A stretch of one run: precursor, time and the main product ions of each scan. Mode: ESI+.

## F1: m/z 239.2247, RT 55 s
#m/z (Th)  int
55.934  100
132.903  87
160.911  75
120.951  69
53.937  69
74.929  65
56.964  58
60.987  55
72.936  48
80.976  46
151.893  44
138.963  39
66.985  39
56.942  38
180.890  36
94.066  35
68.943  33
152.953  32
93.056  32
79.053  27
96.958  27
223.892  24

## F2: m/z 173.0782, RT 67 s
#m/z (Th)  int
90.903  100
92.901  30
55.934  29
56.964  24
72.937  20
58.932  11
60.986  10
130.064  10
105.043  10
120.956  9
58.064  9
159.077  8
95.050  7
95.920  6
77.039  6
97.006  5
101.037  5
69.934  5
91.901  5
57.934  4
60.973  4
93.901  4

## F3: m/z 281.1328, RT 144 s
#m/z (Th)  int
84.959  100
180.919  34
208.923  14
130.064  12
71.049  12
134.997  10
93.057  9
58.959  9
209.926  9
56.965  8
111.068  8
137.985  7
85.962  7
177.008  7
75.043  7
52.948  7
138.019  7
81.044  7
147.080  7
131.013  6
176.886  6
190.848  6

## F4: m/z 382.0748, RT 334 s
#m/z (Th)  int
121.051  100
165.939  99
78.983  87
59.050  83
121.988  81
382.075  72
71.087  70
174.054  67
79.016  63
120.081  62
58.037  60
101.041  60
204.021  57
67.053  55
100.002  53
208.967  53
150.986  52
57.032  52
85.064  52
355.685  51
360.093  51
211.083  50

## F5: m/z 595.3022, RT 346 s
#m/z (Th)  int
337.159  100
249.107  31
369.185  12
338.160  8
177.088  8
250.107  6
261.104  3
102.127  3
293.130  2
305.133  2
80.948  2

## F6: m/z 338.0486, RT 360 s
#m/z (Th)  int
67.053  100
84.961  94
220.095  87
58.064  86
150.116  82
190.878  81
57.069  79
107.084  75
70.065  70
145.052  68
96.054  61
106.073  61
68.048  60
61.010  55
238.869  54
87.004  54
130.062  53
66.034  52
294.100  50
65.040  49
264.819  49
94.036  48

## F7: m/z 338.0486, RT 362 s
#m/z (Th)  int
219.092  100
220.099  98
130.065  94
55.053  92
159.010  88
92.048  86
84.959  84
205.074  80
146.059  76
94.027  62
78.033  59
312.141  56
324.110  55
57.070  55
81.960  52
201.065  51
148.018  50
56.963  50
178.067  48
80.058  48
54.032  47
156.042  47

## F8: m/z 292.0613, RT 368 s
#m/z (Th)  int
292.063  100
67.054  89
103.128  87
134.058  78
132.994  73
70.939  72
121.027  67
55.053  63
121.050  61
94.064  61
53.038  60
153.022  56
80.050  55
128.061  55
72.938  53
95.047  52
161.927  51
87.905  49
102.036  49
270.079  49
110.096  48
81.070  48

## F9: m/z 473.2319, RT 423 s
#m/z (Th)  int
177.088  100
221.113  25
178.090  14
121.051  7
96.056  6
69.045  5
102.033  5
222.118  4
179.100  4
288.795  4
84.960  3
102.126  3
155.116  2
94.041  2
207.096  2
191.104  2
265.136  2
79.017  2
253.140  2
152.094  2
80.023  2

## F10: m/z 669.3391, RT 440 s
#m/z (Th)  int
293.133  100
337.159  92
261.106  37
207.098  34
177.089  29
249.107  24
217.080  24
369.184  20
185.055  18
338.162  17
263.122  12
294.135  12
575.276  9
165.089  9
607.306  7
283.151  6
218.086  6
413.211  6
264.125  5
188.056  5
195.099  5
187.069  4

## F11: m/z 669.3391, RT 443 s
#m/z (Th)  int
337.159  100
293.133  71
177.088  32
207.098  27
261.106  27
249.105  24
369.185  19
165.089  17
575.275  17
163.072  14
283.148  11
262.110  10
217.081  10
413.210  9
338.157  8
639.328  8
96.040  7
503.227  6
263.121  6
300.112  6
209.113  5
362.810  4

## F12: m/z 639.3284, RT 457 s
#m/z (Th)  int
293.131  100
337.159  100
325.160  22
217.080  17
294.136  17
263.120  10
338.158  9
122.097  8
177.087  7
239.122  6
295.139  6
163.070  5
249.106  5
187.068  5
261.109  5
102.036  5
305.128  4
185.053  4
188.053  4
326.158  4
162.054  4
339.163  4

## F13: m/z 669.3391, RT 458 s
#m/z (Th)  int
337.158  100
293.132  33
338.159  23
325.158  17
261.106  14
294.136  9
351.922  8
177.089  7
207.096  7
283.153  6
144.042  6
110.020  6
102.032  5
213.994  5
192.950  4
187.070  4
249.102  4
507.384  4
309.026  4
497.176  4
327.170  3
218.077  3

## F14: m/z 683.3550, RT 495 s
#m/z (Th)  int
177.088  100
337.159  80
163.072  77
207.098  59
293.133  53
369.184  50
413.210  33
261.106  29
338.160  24
651.328  21
683.354  16
578.274  16
310.146  14
546.251  13
652.329  11
209.113  11
619.302  11
178.091  11
381.185  11
370.186  10
325.158  9
414.211  9

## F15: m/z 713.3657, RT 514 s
#m/z (Th)  int
337.158  100
207.099  42
177.088  41
369.184  40
651.327  35
413.209  32
652.328  31
261.104  24
338.162  19
178.090  16
370.187  14
293.135  13
79.016  13
307.153  12
468.891  10
208.103  10
262.107  9
273.107  9
619.300  9
310.149  9
317.655  8
305.127  8

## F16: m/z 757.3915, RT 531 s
#m/z (Th)  int
337.158  100
757.390  40
207.098  38
381.185  24
177.087  20
338.162  17
369.181  11
351.170  11
102.128  11
399.194  9
397.182  8
413.207  8
104.030  6
481.241  6
727.379  6
129.129  6
121.049  5
209.104  5
221.116  5
625.311  5
310.147  5
383.202  5

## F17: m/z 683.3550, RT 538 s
#m/z (Th)  int
337.158  100
338.161  20
369.185  14
177.087  4
261.105  3
339.165  3
73.046  2
99.068  2

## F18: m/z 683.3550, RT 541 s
#m/z (Th)  int
337.158  100
338.161  27
369.185  15
102.034  12
229.092  8
207.032  7
177.090  7
261.107  7
456.519  7
207.102  6
234.052  6
324.981  6
151.047  5
211.038  5
273.105  5
417.213  5
84.079  5
131.069  5
404.653  5
370.191  5
160.074  5
109.054  4

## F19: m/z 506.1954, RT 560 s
#m/z (Th)  int
100.021  100
290.156  40
336.145  27
167.064  19
125.070  13
101.023  6
165.089  6
264.141  6
291.160  5
177.088  4
168.067  4
337.146  3
102.017  3
262.127  3
138.001  2
82.065  2
111.056  2
217.041  2
195.057  2
134.060  2

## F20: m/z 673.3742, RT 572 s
#m/z (Th)  int
177.088  100
207.098  26
178.091  11
208.102  3
253.140  3

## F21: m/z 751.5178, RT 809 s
#m/z (Th)  int
751.517  100

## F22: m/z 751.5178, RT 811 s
#m/z (Th)  int
751.517  100
569.313  1

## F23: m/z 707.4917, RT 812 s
#m/z (Th)  int
707.491  100
525.286  1

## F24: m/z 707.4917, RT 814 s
#m/z (Th)  int
707.492  100
525.287  1

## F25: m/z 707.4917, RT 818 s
#m/z (Th)  int
707.491  100
86.096  2
100.012  1
525.288  1
81.069  1
73.063  1
551.532  1

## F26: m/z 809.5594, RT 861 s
#m/z (Th)  int
102.128  100
613.337  76
102.031  48
284.285  45
416.276  43
416.775  35
445.039  30
353.337  24
458.353  23
367.282  21
133.979  21
111.968  21
111.022  20
210.114  20
434.202  19
583.187  19
446.755  18
113.964  18
542.355  17
251.158  17
95.085  17
451.086  17

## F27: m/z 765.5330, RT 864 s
#m/z (Th)  int
765.532  100
102.128  1

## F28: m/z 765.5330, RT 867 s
#m/z (Th)  int
765.532  100
102.127  1
102.033  1

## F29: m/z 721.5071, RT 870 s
#m/z (Th)  int
721.506  100
525.288  1

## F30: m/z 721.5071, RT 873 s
#m/z (Th)  int
721.506  100
525.283  1
121.050  1

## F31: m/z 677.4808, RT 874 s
#m/z (Th)  int
677.480  100
481.260  2
482.263  1

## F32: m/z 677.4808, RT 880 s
#m/z (Th)  int
677.481  100
439.202  2
481.260  2
495.258  1
102.033  1
141.071  1
293.177  1
383.137  1
305.235  1
180.091  1
633.452  1
415.328  1
112.988  1
640.340  1
233.095  1
332.812  1
301.036  1
633.368  1
156.077  1
233.048  1

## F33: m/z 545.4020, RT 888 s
#m/z (Th)  int
545.401  100
293.179  15
349.183  6
350.182  2
102.127  1
294.183  1
171.058  1
181.054  1
56.964  1
95.085  1
97.968  1
351.186  1
67.054  1
95.047  1
347.161  1
334.236  1

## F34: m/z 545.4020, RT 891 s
#m/z (Th)  int
545.402  100
293.178  59
349.181  8
294.181  8
56.964  3
102.127  2
97.966  2
168.046  2
95.017  2
350.186  1
69.070  1
151.080  1
77.042  1
55.053  1

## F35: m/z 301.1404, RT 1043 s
#m/z (Th)  int
134.094  100
91.052  82
95.071  67
96.078  64
120.080  62
111.021  60
94.063  55
121.088  50
79.053  49
84.080  45
146.062  43
287.141  41
104.048  40
127.052  40
95.084  37
122.095  35
157.061  28
57.068  26
59.930  24
58.063  24
119.072  22
150.034  21

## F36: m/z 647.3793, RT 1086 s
#m/z (Th)  int
184.887  100
601.313  71
88.971  64
149.042  54
343.220  53
239.127  43
411.332  43
485.170  43
200.022  42
363.931  40
102.129  37
109.088  37
479.153  35
510.847  33
369.178  33
92.983  32
374.112  31
210.029  31
265.246  29
161.015  28
606.474  27
57.070  27

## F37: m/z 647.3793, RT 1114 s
#m/z (Th)  int
102.126  100
184.887  95
90.976  57
153.052  43
500.244  43
193.052  41
263.135  38
83.085  35
327.222  31
101.072  29
388.059  26
294.077  26
71.084  23
345.236  22
423.167  21
125.068  21
59.058  20
102.071  20
396.164  18
222.956  17
132.082  17
579.271  16

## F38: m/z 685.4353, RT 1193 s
#m/z (Th)  int
685.434  100
102.127  2
121.050  2

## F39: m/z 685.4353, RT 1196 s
#m/z (Th)  int
685.434  100
102.127  1
121.050  1

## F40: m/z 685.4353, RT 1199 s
#m/z (Th)  int
685.435  100
102.128  1

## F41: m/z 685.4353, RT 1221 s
#m/z (Th)  int
685.437  100
102.128  22
121.050  13
211.034  7
233.016  6
182.127  4
402.309  4
382.239  3
122.049  3
122.095  3
73.047  3
101.069  3
425.253  3
435.298  3
223.063  3
224.087  2
128.951  2
409.247  2
123.105  2
226.969  2
148.066  2
585.495  2

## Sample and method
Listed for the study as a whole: bacterial community associated with wheatgrass, Agropyron cristatum
Acquired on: Agilent iFunnel 6550 Q-ToF LC/MS System
Study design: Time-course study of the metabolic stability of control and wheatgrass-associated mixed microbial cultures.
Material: mixed microbial culture
Dataset: Metabolic output from Wheatgrass Mixed Microbial Culture
MassIVE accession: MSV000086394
